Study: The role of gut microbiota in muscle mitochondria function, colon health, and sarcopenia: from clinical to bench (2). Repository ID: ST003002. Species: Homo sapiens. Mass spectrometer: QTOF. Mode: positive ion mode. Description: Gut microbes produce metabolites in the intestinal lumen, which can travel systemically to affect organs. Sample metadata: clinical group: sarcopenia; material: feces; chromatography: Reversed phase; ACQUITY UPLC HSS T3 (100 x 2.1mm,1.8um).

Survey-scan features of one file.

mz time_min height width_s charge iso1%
241.1 6.40 4.5e2 9 - -
287.2 6.41 4.0e2 2 - -
406.4 6.43 1.2e3 3 1 33
159.0 6.43 4.9e2 39 - -
81.1 6.43 4.1e2 6 - -
209.2 6.45 3.5e2 14 - -
241.2 6.45 5.3e2 7 - -
181.1 6.45 3.5e2 2 - -
302.2 6.46 6.7e2 2 - -
223.2 6.46 5.9e2 56 - -
283.2 6.46 4.0e2 17 - -
281.2 6.46 3.0e2 5 - -
516.3 6.47 1.0e3 5 1 33
229.2 6.47 4.4e2 9 - -
290.3 6.47 4.1e2 5 - -
295.2 6.48 9.8e2 12 - -
293.2 6.48 6.9e2 6 - -
390.2 6.48 3.8e2 4 - -
383.3 6.48 3.5e2 4 - -
291.2 6.48 2.8e2 4 - -
367.2 6.50 4.6e2 21 - -
409.3 6.50 2.6e2 6 - -
293.2 6.52 7.1e2 5 - -
81.1 6.52 3.9e2 6 - -
275.3 6.53 8.8e2 5 - -
465.3 6.54 2.8e2 4 - -
318.3 6.55 2.0e3 6 - -
302.2 6.55 4.4e2 3 - -
281.2 6.55 3.6e2 2 - -
263.2 6.56 1.9e3 3 - -
285.2 6.56 5.3e2 4 - -
187.1 6.57 3.2e2 6 - -
391.2 6.59 3.6e2 4 - -
263.2 6.60 1.0e3 6 - -
83.0 6.60 2.7e2 7 - -
486.3 6.60 6.6e2 3 - -
130.2 6.60 4.4e2 37 - -
360.2 6.60 3.3e2 25 - -
227.2 6.61 3.0e2 4 - -
377.2 6.62 7.9e2 4 - -
275.3 6.62 6.4e2 4 - -
81.1 6.62 5.3e2 6 - -
353.2 6.63 1.3e3 13 - -
175.1 6.63 6.9e2 7 - -
313.2 6.63 6.7e2 12 - -
674.3 6.63 4.4e2 3 - -
109.1 6.63 3.9e2 10 - -
95.1 6.64 8.1e2 9 - -
211.2 6.64 6.3e2 6 - -
293.2 6.65 7.5e2 3 - -
475.3 6.65 6.7e2 4 - -
193.2 6.65 6.0e2 8 - -
267.2 6.65 4.1e2 31 - -
279.1 6.65 3.6e2 5 - -
354.2 6.65 3.1e2 6 - -
318.3 6.67 1.4e3 4 - -
451.3 6.67 9.7e2 5 - -
295.2 6.69 1.2e3 15 - -
158.2 6.69 7.7e2 3 - -
81.0 6.69 3.5e2 5 - -
272.1 6.70 4.8e2 2 - -
241.1 6.71 3.9e2 23 - -
299.3 6.72 5.7e2 2 - -
275.3 6.72 5.0e2 3 - -
269.2 6.72 2.5e2 5 - -
328.2 6.73 8.3e2 47 - -
321.2 6.73 3.2e2 2 - -
377.2 6.74 3.2e2 2 - -
516.3 6.74 3.2e2 3 - -
333.2 6.75 1.2e3 56 1 24
373.2 6.75 8.5e2 3 - -
315.2 6.75 6.8e2 3 - -
283.2 6.75 3.6e2 31 - -
95.1 6.75 3.5e2 14 - -
256.3 6.75 3.3e2 3 - -
318.3 6.76 1.3e3 7 - -
337.2 6.76 3.9e2 3 - -
221.2 6.78 2.8e2 9 - -
239.2 6.78 2.8e2 3 - -
364.3 6.79 3.2e2 4 - -
394.3 6.81 3.0e2 5 - -
395.3 6.82 6.6e2 6 - -
391.2 6.82 4.2e2 3 - -
411.3 6.82 3.9e2 4 - -
229.1 6.82 3.1e2 12 - -
471.2 6.83 8.9e2 3 - -
449.3 6.83 6.6e2 3 - -
466.3 6.83 5.3e2 2 - -
409.3 6.83 3.7e2 9 - -
465.4 6.83 3.6e2 3 - -
317.2 6.83 3.5e2 5 - -
318.3 6.85 1.2e3 5 - -
335.2 6.85 7.6e2 45 - -
467.3 6.85 4.6e2 5 - -
433.3 6.86 3.3e2 2 - -
291.2 6.88 1.6e3 4 - -
253.2 6.88 4.5e2 10 - -
109.1 6.88 3.0e2 3 - -
377.2 6.88 2.9e2 3 - -
699.3 6.89 8.9e2 5 1 40
319.2 6.89 3.0e2 3 - -
221.2 6.90 3.2e2 13 - -
277.2 6.91 8.6e2 3 - -
108.0 6.91 3.6e2 43 - -
655.3 6.92 1.1e3 4 1 37
159.0 6.93 3.7e2 7 - -
391.3 6.93 3.0e2 7 - -
267.2 6.93 2.9e2 4 - -
360.2 6.94 3.0e2 3 - -
293.2 6.95 9.5e2 18 - -
253.2 6.96 4.9e2 5 - -
457.3 6.96 4.0e2 4 - -
81.0 6.96 3.8e2 4 - -
148.1 6.98 4.0e2 2 - -
435.3 6.98 2.8e2 3 - -
279.2 6.99 4.8e2 3 - -
337.2 6.99 3.3e2 9 - -
83.0 6.99 2.7e2 4 - -
409.2 7.00 3.5e2 9 - -
467.3 7.02 4.1e2 3 - -
403.1 7.02 3.7e2 2 - -
467.3 7.02 2.4e2 3 - -
277.2 7.03 6.4e2 3 - -
159.0 7.03 4.3e2 7 - -
318.3 7.04 4.1e2 3 - -
325.2 7.04 3.3e2 3 - -
347.2 7.04 9.2e2 6 - -
247.2 7.05 6.6e2 5 - -
255.2 7.06 4.2e2 30 - -
364.3 7.06 4.1e2 24 - -
237.2 7.06 2.9e2 9 - -
293.2 7.07 1.3e3 27 1 24
317.2 7.07 9.2e2 8 - -
253.2 7.07 6.5e2 7 - -
241.0 7.07 3.5e2 33 - -
229.1 7.07 3.0e2 6 - -
407.2 7.07 2.8e2 4 - -
655.3 7.09 4.4e2 3 - -
107.1 7.09 2.5e2 4 - -
383.4 7.09 1.3e3 4 1 25
235.2 7.09 2.7e2 2 - -
189.1 7.10 1.2e3 3 - -
346.3 7.10 8.1e2 54 - -
257.0 7.12 1.5e3 85 - -
407.3 7.14 1.4e3 3 - -
311.2 7.14 5.9e2 58 - -
447.3 7.14 1.5e3 3 1 23
351.2 7.14 1.3e3 31 - -
409.3 7.14 5.8e2 6 - -
330.2 7.14 3.6e2 2 - -
493.3 7.14 3.0e2 8 - -
353.3 7.15 5.4e2 3 - -
596.4 7.15 3.4e2 10 - -
295.2 7.16 9.8e2 31 - -
411.3 7.16 9.1e2 4 - -
409.3 7.16 8.6e2 4 - -
328.2 7.16 6.5e2 24 - -
159.0 7.16 4.8e2 18 - -
95.1 7.16 3.6e2 25 - -
263.2 7.16 3.4e2 2 - -
365.2 7.16 2.7e2 5 - -
286.2 7.16 2.6e2 11 - -
535.3 7.17 4.0e2 8 - -
297.2 7.19 3.1e2 5 - -
337.2 7.19 6.8e2 4 - -
195.1 7.20 5.2e2 8 - -
349.2 7.20 4.2e2 28 - -
288.3 7.21 1.3e3 7 - -
413.3 7.22 1.9e3 3 1 21
391.3 7.22 1.7e3 3 1 23
373.3 7.22 3.4e2 2 - -
217.2 7.23 5.9e2 4 - -
256.3 7.23 3.4e2 3 - -
517.3 7.24 3.7e2 11 - -
235.2 7.24 3.2e2 7 - -
535.3 7.26 2.4e2 3 - -
457.3 7.27 5.9e2 3 - -
301.2 7.27 3.5e2 2 - -
253.2 7.28 4.7e2 8 - -
451.3 7.28 3.6e2 4 - -
443.3 7.29 3.7e2 2 - -
255.2 7.29 3.2e2 7 - -
258.3 7.29 7.0e2 3 - -
335.2 7.30 7.7e2 40 - -
369.3 7.31 2.1e3 4 1 18
237.2 7.31 3.5e2 5 - -
364.3 7.31 3.5e2 6 - -
390.4 7.32 1.1e3 4 - -
275.2 7.32 8.1e2 4 - -
119.1 7.34 8.5e2 3 - -
453.2 7.34 6.7e2 3 - -
449.2 7.34 4.0e2 3 - -
281.2 7.34 2.7e2 2 - -
432.2 7.35 1.1e3 3 - -
317.2 7.35 6.3e2 5 - -
404.3 7.35 5.1e2 4 - -
307.2 7.36 1.2e3 4 - -
329.2 7.36 9.0e2 3 - -
425.2 7.37 3.6e2 3 - -
369.2 7.38 4.1e2 53 - -
